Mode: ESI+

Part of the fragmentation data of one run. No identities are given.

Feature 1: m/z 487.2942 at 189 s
- MEDIUM: 101.0617 221.1423 178.1143 190.1162 214.1315 484.2197 283.1745 117.0938 205.1292 134.0870 415.2555
- LARGE: 89.0591 133.0848 177.1124

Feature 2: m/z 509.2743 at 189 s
- SMALL: 133.0837 498.7820
- MEDIUM: 343.1037 506.2678 506.7685 507.2616 182.0536 89.0593 199.0596 498.2835 325.0909
- LARGE: 181.0493 509.2723

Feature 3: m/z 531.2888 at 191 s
- SMALL: 521.3000 177.1122 275.1519 493.2736 529.7803 181.0486
- MEDIUM: 528.7792 520.2964 529.2838 133.0846 520.7980 89.0584
- LARGE: 531.2898 528.2806

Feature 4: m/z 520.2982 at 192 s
- MEDIUM: 437.2386 520.2909 181.0518 269.1553 393.2065 481.2543 449.2421 151.0392 331.0849 518.3135 365.0844
- LARGE: 133.0839 89.0588 177.1132

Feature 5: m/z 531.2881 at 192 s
- SMALL: 437.2364 305.1387 393.2103 529.3020 182.0527 181.0475
- MEDIUM: 528.7808 133.0857 520.2936 89.0603 177.1072 520.8033
- LARGE: 531.2877 528.2778

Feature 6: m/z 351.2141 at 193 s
- SMALL: 187.1335 293.1743 334.2056 125.0930 235.0921 191.1060 237.1653 307.1801 237.1174 333.1677
- MEDIUM: 333.2073 349.1580 349.1982
- LARGE: 351.2127

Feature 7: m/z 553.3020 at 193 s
- SMALL: 481.2650 177.1094 313.1720 543.3064 551.2150 181.0502
- MEDIUM: 550.2873 550.7969 551.2912 542.3132 542.8056 133.0853 89.0583
- LARGE: 553.3024

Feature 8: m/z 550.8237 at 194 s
- MEDIUM: 539.8337 177.1100 543.3141 526.2925 531.3197 481.2696 181.0460 548.3127 540.3506
- LARGE: 542.3085 89.0586 542.8109 549.2555 133.0865

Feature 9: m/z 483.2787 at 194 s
- MEDIUM: 265.1638 221.1351 243.1538 155.0990 254.1405
- LARGE: 133.0851 177.1112 89.0576 166.0906 481.2419 144.0747 210.1138 188.1025 87.0426

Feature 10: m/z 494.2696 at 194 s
- SMALL: 144.0757 233.0662 214.1448 483.7743
- MEDIUM: 491.2585 483.2833 254.1449 133.0826 210.1146 492.2644 491.7879 166.0897 89.0587
- LARGE: 494.2696

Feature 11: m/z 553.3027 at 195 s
- MEDIUM: 551.3018 177.1123 550.8008 87.0417 542.8190 542.3115 178.1137 291.1637 525.2936 189.1096
- LARGE: 553.3026 89.0588 133.0842 550.2906

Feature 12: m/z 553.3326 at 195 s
- MEDIUM: 551.2796 550.2920 87.0418 221.1369 551.3246 214.1293 239.1438 542.3062 101.0593 283.1770 145.0811
- LARGE: 89.0584 133.0860 177.1130

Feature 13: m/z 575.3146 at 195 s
- SMALL: 349.1822 525.2843 481.2592 565.3314 275.1516 177.1106
- MEDIUM: 572.3073 572.8075 564.8275 573.3147 133.0867 564.3237 89.0587
- LARGE: 575.3143

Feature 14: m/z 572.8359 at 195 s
- MEDIUM: 553.3306 569.3179 345.1346 437.2410 247.1355 307.1018
- LARGE: 564.3250 133.0853 572.8358 564.8235 89.0585 562.3542 177.1122 570.2963

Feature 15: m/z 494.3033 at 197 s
- MEDIUM: 199.1240 102.0674 494.3085 124.0793 265.1635 87.0458 146.0897 483.2765 491.2683
- LARGE: 133.0852 89.0579 177.1111 155.0988 221.1378

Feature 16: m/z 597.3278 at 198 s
- SMALL: 595.2684 437.2379 335.1842
- MEDIUM: 586.3311 594.8260 586.8445 595.3415 89.0588 587.3416 133.0849 525.2882 299.1359
- LARGE: 597.3256 594.3190

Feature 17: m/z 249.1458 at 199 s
- SMALL: 133.1042 107.0877 135.1151 173.0946 198.0890 119.0853
- MEDIUM: 189.0942 240.1175 143.1120 172.9881 208.9901 236.0269 237.1095
- LARGE: 249.1454

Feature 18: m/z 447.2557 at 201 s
- SMALL: 249.1475 183.0959 123.0419 207.1017 167.0685 303.0814 223.1310 393.2162 201.0865 233.1156
- MEDIUM: 445.2373 429.2080 243.1215
- LARGE: 447.2555

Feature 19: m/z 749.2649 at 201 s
- MEDIUM: 408.1689 165.0886 343.1000 155.0713 212.0984 745.3920 422.1891 137.0596 385.1241 349.1624
- LARGE: 211.0960 407.1742 181.0486 193.0860

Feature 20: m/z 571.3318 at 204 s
- MEDIUM: 569.3199 254.1384 188.1063 232.1247 221.1427 225.0969 568.8519
- LARGE: 133.0848 184.0718 177.1119 89.0597 210.1159 166.0884 144.0741

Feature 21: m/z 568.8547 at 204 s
- MEDIUM: 144.0788 566.3165 125.0025 265.1550 243.1530 221.1354 135.0771
- LARGE: 184.0736 89.0591 210.1138 567.2631 567.3049 177.1115 133.0880

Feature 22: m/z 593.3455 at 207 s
- MEDIUM: 166.0937
- LARGE: 307.1689 177.1132 133.0872 349.1813 89.0594 131.0479 283.1682 133.0593 144.0747 189.1243 232.1237 203.0728 147.0784

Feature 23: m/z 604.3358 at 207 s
- SMALL: 307.1628 210.1135
- MEDIUM: 601.8432 601.3232 593.8461 602.3292 602.2929 89.0584 166.0957 593.3469 144.0792 177.1145 133.0887
- LARGE: 604.3355

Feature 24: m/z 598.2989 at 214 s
- SMALL: 596.3500 187.1342 185.0788 381.1427
- MEDIUM: 595.2313 595.3698 595.3312 596.3195
- LARGE: 184.0730 598.2985

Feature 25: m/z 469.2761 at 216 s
- MEDIUM: 221.1357 303.1789 453.2739 449.2456 144.0769 146.0906 448.2668 210.1198
- LARGE: 467.2602 133.0852 215.1275 89.0576 177.1095 188.1035

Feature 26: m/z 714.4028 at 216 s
- MEDIUM: 177.1133 243.1522 351.2129 711.3870 265.1750 309.1993 166.0908 185.1198 712.3206
- LARGE: 714.4069 711.9267 221.1385 712.4219 133.0844

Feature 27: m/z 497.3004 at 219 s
- MEDIUM: 479.2867 177.1102 495.2593 303.1806 188.1001 144.0787 259.1541 494.2817 495.2971 168.1049 217.1334
- LARGE: 215.1283 133.0847 89.0587

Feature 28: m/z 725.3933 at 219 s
- SMALL: 723.3942 351.2127 167.0707 722.4363 215.1254 705.4128 537.2864 544.2814 163.0752 133.0816 706.2820 143.1042 175.1082
- LARGE: 725.3932

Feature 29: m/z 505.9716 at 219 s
- MEDIUM: 221.1379 102.0669 80.0541 503.2626 188.1073 168.1064 87.0422
- LARGE: 133.0845 177.1124 89.0589 124.0811 155.0988 199.1272 146.0946

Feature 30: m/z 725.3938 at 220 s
- SMALL: 537.2833 399.2547 722.4547 149.0624 361.1690 723.3557 548.2239 686.3494 407.1818 400.2423 468.7708 189.0545 447.2299
- LARGE: 725.3934

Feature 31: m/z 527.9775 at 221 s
- MEDIUM: 188.1010
- LARGE: 177.1128 133.0867 89.0587 144.0772 166.0903 271.1509 491.2846 525.2624 124.0780 221.1391 210.1165 155.0966 526.2811

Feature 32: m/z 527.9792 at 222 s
- LARGE: 133.0866 89.0591 177.1128 188.1032 221.1424 271.1578 525.2676 124.0820 276.1555 526.2769 144.0769 87.0419 491.2752 525.7712

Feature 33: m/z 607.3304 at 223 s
- SMALL: 605.3052 605.1998 604.3824 605.3428 419.2224 215.1267 604.3314 604.2809 605.2462 605.1516 184.0754 247.1389 301.1514
- LARGE: 607.3289

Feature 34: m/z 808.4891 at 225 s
- MEDIUM: 805.3984 792.4677 177.1121 181.0473 791.4760 216.1347 423.2336 243.0303 323.1446 353.1907 87.0430 359.1501
- LARGE: 215.1285 808.4908

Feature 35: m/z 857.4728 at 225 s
- SMALL: 853.5173 215.1274 854.5184 669.3723 221.1311 670.3730 855.4188 436.6706 465.2385 837.4750 451.2426 216.1294 177.1079
- LARGE: 857.4709

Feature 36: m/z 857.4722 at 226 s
- SMALL: 853.5254 855.4681 854.5162 215.1266 259.1566 216.1322 836.4877 854.4310 133.0827 449.2360 227.1642 493.2688 235.0885
- LARGE: 857.4730

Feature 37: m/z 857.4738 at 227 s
- SMALL: 853.5251 853.4379 854.5278 215.1283 413.2173 303.1782 836.4882 260.1540 177.1126 855.4698 475.2634 507.2467 431.2296
- LARGE: 857.4721

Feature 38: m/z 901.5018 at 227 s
- SMALL: 897.5455 898.5526 899.5502 899.5089 133.0820 499.1786 714.4024 899.2835 897.4748 301.0742 507.2795 475.2626 481.2564
- LARGE: 901.5003

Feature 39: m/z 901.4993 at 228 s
- SMALL: 898.5569 897.4822 899.5460 215.1286 899.5004 216.1314 303.1804 304.1833 507.2303 880.5266 177.1140 898.4663
- MEDIUM: 897.5402
- LARGE: 901.4987

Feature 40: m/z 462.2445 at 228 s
- SMALL: 153.0877
- MEDIUM: 460.2572 215.1280 442.2488 374.1905 442.7506 89.0586 269.1389 121.0707 145.0865 216.1308
- LARGE: 462.2439 459.2473 459.7396

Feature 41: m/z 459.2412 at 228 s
- MEDIUM: 199.1281 89.0615 303.1859 152.0563 439.7834 80.0554
- LARGE: 442.2481 215.1279 374.6906 177.1119 374.1891 133.0854 442.7480 398.2235

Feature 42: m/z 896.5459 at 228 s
- MEDIUM: 133.0853 145.0837 893.4333 259.1572 177.1169 879.5131 348.2140 216.1279 347.2102 893.3677 449.2508 454.3052
- LARGE: 215.1264 896.5439

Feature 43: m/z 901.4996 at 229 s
- SMALL: 897.5454 898.5449 899.4879 215.1287 137.0599 189.1171 436.2320 134.0939 207.0609 216.1341 449.2023 493.2290 889.3307
- LARGE: 901.5012

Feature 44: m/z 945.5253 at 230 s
- SMALL: 942.5674 133.0863 215.1253 260.1566 943.5938 924.5409 943.5178 89.0578 263.0374 757.4357 941.3551 942.5056
- MEDIUM: 941.5646
- LARGE: 945.5248

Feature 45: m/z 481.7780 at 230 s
- MEDIUM: 171.1048 187.1106 235.1164 330.1692 179.0697 89.0573
- LARGE: 464.2593 133.0847 215.1285 479.2570 420.2406 177.1112 464.7618 376.2013

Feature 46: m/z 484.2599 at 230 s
- SMALL: 216.1324
- MEDIUM: 133.0838 481.7465 482.2502 464.2582 89.0582 121.0740 177.1127 229.1431 171.1023 189.1154
- LARGE: 484.2564 215.1287 481.2484

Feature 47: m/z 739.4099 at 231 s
- SMALL: 737.3867 736.4704 373.2305 184.0787 737.4504 309.1998 735.4429 736.3795 297.1059 367.2031 157.0177 265.1920 655.2703
- LARGE: 739.4073

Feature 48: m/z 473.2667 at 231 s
- MEDIUM: 197.1171 199.1278 125.0922 453.2702 420.2281 471.2011
- LARGE: 215.1250 464.2602 89.0584 171.1036 133.0876 471.2610 464.7569 457.2541

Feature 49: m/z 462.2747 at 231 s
- MEDIUM: 101.0589 347.2029 200.1368 391.2344
- LARGE: 215.1285 459.2536 121.0734 199.1348 460.2565 89.0583 133.0854 303.1810 427.2670 177.1122

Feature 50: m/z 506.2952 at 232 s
- MEDIUM: 216.1279 486.7835 171.1029 189.1091 391.2235 227.1290
- LARGE: 215.1256 503.2787 133.0851 503.7607 177.1102 89.0594 504.2815 486.2686

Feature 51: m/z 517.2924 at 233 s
- MEDIUM: 89.0586 515.2839 133.0848 189.1093 515.2543 197.1154 216.1291 171.1028 420.2317 259.1556 99.0419
- LARGE: 215.1272 508.2882 508.7864

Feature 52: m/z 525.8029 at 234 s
- MEDIUM: 125.0956 523.2500 171.1026 524.2565 233.0684 177.1097 89.0582 517.2789 216.1348
- LARGE: 215.1276 508.7854 508.2861 523.2953 133.0833

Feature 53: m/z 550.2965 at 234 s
- SMALL: 133.0865 548.7900 539.3019 508.2818 462.2415
- MEDIUM: 530.3004 215.1278 547.7936 548.3013 530.8057 531.3028 89.0587
- LARGE: 550.2961 547.2934

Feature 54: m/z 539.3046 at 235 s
- MEDIUM: 125.0939 536.2741 199.1340 133.0862 536.3190 527.8168 273.1519 537.2430 519.3175
- LARGE: 537.3380 215.1265 530.2982 89.0587 530.8038

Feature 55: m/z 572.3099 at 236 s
- SMALL: 133.0866 89.0579 553.3206 561.8193 570.8060 229.1413 537.3292
- MEDIUM: 215.1268 569.7975 552.3141 552.8124 570.3364
- LARGE: 572.3093 569.2993

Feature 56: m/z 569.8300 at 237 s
- MEDIUM: 259.1552 133.0869 216.1299 568.3154 121.0733 563.3527 171.1032 552.8245 567.3485 391.2312 568.2822
- LARGE: 215.1285 89.0577 567.2983

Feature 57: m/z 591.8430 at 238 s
- MEDIUM: 589.2922 574.8317 259.1506 233.0725 177.1103 590.3322 583.8267 216.1328 349.1893
- LARGE: 215.1283 574.3193 133.0871 589.3372 89.0586

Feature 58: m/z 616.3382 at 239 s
- MEDIUM: 613.3303 540.0024 596.3350 613.8407 245.9355 133.0856 89.0564 125.0952 287.9453 331.9533 477.9840 475.9930
- LARGE: 616.3357 215.1286

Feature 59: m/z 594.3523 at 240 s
- MEDIUM: 177.1132 259.1551 121.0742 479.2565 574.3248 189.1091 303.1771 391.2365
- LARGE: 591.3329 215.1270 592.3154 133.0852 89.0588 216.1274

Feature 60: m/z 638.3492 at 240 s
- MEDIUM: 635.8602 635.8434 636.8441 133.0850 309.1714 618.3568 199.1330 618.8533 89.0577 629.8696
- LARGE: 638.3484 635.3610 636.3642 215.1291

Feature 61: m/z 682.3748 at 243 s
- MEDIUM: 679.8734 215.1281 133.0857 89.0605 354.2129 139.0736 385.1715 662.8965 371.1483 245.1350
- LARGE: 682.3694 679.3802 353.2281 680.3836

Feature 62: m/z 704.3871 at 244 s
- MEDIUM: 701.3865 89.0600 693.3904 215.1255 229.1396 365.2297 684.4012 685.8970 216.1325 239.0956 295.2257
- LARGE: 704.3900 701.9078 702.4001

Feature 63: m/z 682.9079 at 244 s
- MEDIUM: 673.3872 351.2074 429.1829 681.3375 149.0974 177.1126
- LARGE: 679.3919 681.3995 680.3893 215.1282 89.0604 353.2351 679.8931 199.1324

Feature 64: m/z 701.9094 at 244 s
- LARGE: 693.4034 699.3947 373.1971 151.0779 259.0789 387.1964 591.3535 610.8835 375.1687 89.0575 102.0740 698.3221 699.4282 333.1736

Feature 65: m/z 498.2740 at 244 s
- MEDIUM: 229.1404 143.1106 125.0933 237.1524 99.0453 479.2982 153.0896 192.1112 464.2969
- LARGE: 498.2706 495.2578 89.0613 199.1344 496.2747

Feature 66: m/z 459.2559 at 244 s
- SMALL: 135.0791 385.2510 125.0950 359.2237 456.2709 177.1120 195.0997 240.1104 421.2780
- MEDIUM: 457.2424 443.2654 89.0555 107.0847
- LARGE: 459.2583

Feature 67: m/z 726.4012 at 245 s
- MEDIUM: 215.1269 723.9200 724.8723 184.0769 221.1411 89.0605 706.9041 381.1716 435.1384 133.0867 724.3456
- LARGE: 723.4082 726.3938 724.4144

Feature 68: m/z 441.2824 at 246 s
- MEDIUM: 439.2745 183.1030 439.1981 439.2304 387.7293 425.2584 89.0562 285.0256 167.1040 254.1402 268.1219 143.0823 153.0892
- LARGE: 441.2809

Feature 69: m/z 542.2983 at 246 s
- MEDIUM: 539.2822 133.0856 540.2883 539.3539 539.7925 184.0740 540.2521 257.0429 503.2985 127.0729 149.0972 199.1303 540.3307
- LARGE: 542.2933

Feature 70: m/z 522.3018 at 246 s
- MEDIUM: 199.1300 520.7830 263.1731 293.1295 231.1280 251.0781 501.3171 420.2413 95.0489 121.0985
- LARGE: 520.2888 519.3353 519.2998 519.2558

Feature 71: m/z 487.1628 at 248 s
- MEDIUM: 469.1544 471.2533 243.0304 97.0996 317.0657 125.0940 299.0568 484.2712 301.1703
- LARGE: 485.3080 487.1607 261.0418 227.1301 245.1383

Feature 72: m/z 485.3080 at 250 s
- SMALL: 151.1103 469.1548 467.2265 227.1287 187.0051 469.2523 482.2708 183.0995 245.1344 299.0569 483.1628 261.0470
- MEDIUM: 483.2593
- LARGE: 485.3083

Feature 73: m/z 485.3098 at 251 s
- SMALL: 413.1334 259.0432 125.0930 483.2050 241.0423 449.2794 205.0158
- MEDIUM: 469.1506 261.0396 483.2726 227.1277 243.0338 225.0211
- LARGE: 485.3086

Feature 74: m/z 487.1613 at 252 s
- SMALL: 243.0300 123.0800
- MEDIUM: 487.1642 469.1529 261.0419 227.1277 245.1378 317.0677 471.2605 301.1583 225.0210 484.2687 467.3125
- LARGE: 485.3082

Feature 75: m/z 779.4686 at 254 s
- MEDIUM: 776.4830 777.3912 331.1086 423.2363 168.0782 455.2388 364.6620 472.1867 768.8875 777.3134 359.1168 611.6731
- LARGE: 779.4785 777.4465

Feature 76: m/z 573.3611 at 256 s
- SMALL: 571.2992 571.3325 351.2066 133.0857 570.8046 565.3068 177.1096 149.0977 199.1304 570.3409 97.0640 553.3055 231.1207
- LARGE: 573.3594

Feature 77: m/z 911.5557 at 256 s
- SMALL: 511.2418 467.2586 407.2478 430.0912 209.0550 335.1854 510.2315 337.1364 483.1983 94.0675 907.6027 534.1999
- MEDIUM: 909.5203
- LARGE: 911.5562

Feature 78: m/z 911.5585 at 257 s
- SMALL: 907.5891 714.4199 251.0665 533.2808 727.3574 339.1955 426.2125 720.3923 908.4705 209.1163
- MEDIUM: 909.5013 907.4938 909.5794
- LARGE: 911.5551

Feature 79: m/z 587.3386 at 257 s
- MEDIUM: 585.3364 133.0885 585.8148 551.3218 383.2063 585.2789 569.3340 227.1212 215.1332 454.2451 552.3348 571.3623 93.0704
- LARGE: 587.3361

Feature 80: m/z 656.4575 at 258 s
- MEDIUM: 184.0814
- LARGE: 239.1643 656.4531 133.0886 653.3717 503.3087 199.1346 149.0965 189.0497 653.3062 325.1862 604.4128 155.1060 654.4048

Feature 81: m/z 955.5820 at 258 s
- SMALL: 953.5309 229.1437 951.6552 365.1562 477.2382 607.3258 939.3959 215.0612 581.3704 629.1987 209.0883 207.0652
- MEDIUM: 951.5385
- LARGE: 955.5829

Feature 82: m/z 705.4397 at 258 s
- SMALL: 303.1586 702.8814 538.1711 273.1459 484.2048 605.3522 351.2176 199.1333 143.1055 289.2248 672.3726
- MEDIUM: 703.3871 702.3689
- LARGE: 705.4394

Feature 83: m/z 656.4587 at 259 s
- LARGE: 239.1653 199.1298 656.4632 653.8438 653.3420 503.3197 321.2433 351.2110 653.3947 345.2018 653.2423 133.0848 155.1040 183.1011

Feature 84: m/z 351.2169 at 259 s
- SMALL: 172.1231 278.9747 208.1062
- MEDIUM: 349.2015 147.1094 239.1266 209.0866 157.1188 215.0890 333.2035 190.9989 85.0576 175.0747
- LARGE: 351.2135

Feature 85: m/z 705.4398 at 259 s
- SMALL: 349.1981 239.1651 547.3044 375.1980 467.2970 669.3620 223.1870 702.3649 339.2509 415.2534 702.4734 455.1782
- MEDIUM: 703.4029
- LARGE: 705.4387

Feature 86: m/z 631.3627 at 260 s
- MEDIUM: 629.3580 628.3314 89.0588 215.1283 243.1208 623.8451 143.1024 611.3422 240.1647 247.1144 474.2413 245.1408 263.1689
- LARGE: 631.3618

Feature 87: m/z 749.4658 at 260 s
- SMALL: 133.1025 419.2209 491.2592 660.8863 133.0846 201.1438 649.3705 745.4615 492.2575 746.4517 444.2513
- MEDIUM: 747.4547 747.3771
- LARGE: 749.4635

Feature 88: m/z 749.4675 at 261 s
- SMALL: 745.5173 419.2047 747.5294 591.3343 745.4019 423.2098 747.8298 405.2225 459.2784 746.3503 401.2338
- MEDIUM: 747.4515 747.4078
- LARGE: 749.4658

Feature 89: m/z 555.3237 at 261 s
- MEDIUM: 123.0788 553.2729 239.1638 553.2290 215.1288 321.2476 81.0694 277.0970
- LARGE: 555.3249 552.8141 552.3091 184.0754 89.0563 553.3217

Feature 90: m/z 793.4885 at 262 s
- SMALL: 251.0793 305.2142 463.2506 507.2556 227.0459 351.1728 464.2622 233.0733 449.2498 535.2743 183.0954
- MEDIUM: 791.4291 791.4795
- LARGE: 793.4920

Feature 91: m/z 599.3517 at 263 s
- MEDIUM: 597.3389 596.8494 597.2889 239.1640 277.2132 133.0851 321.2491 227.1318 199.1245 339.2521 277.0929 195.1365
- LARGE: 599.3516 596.3446
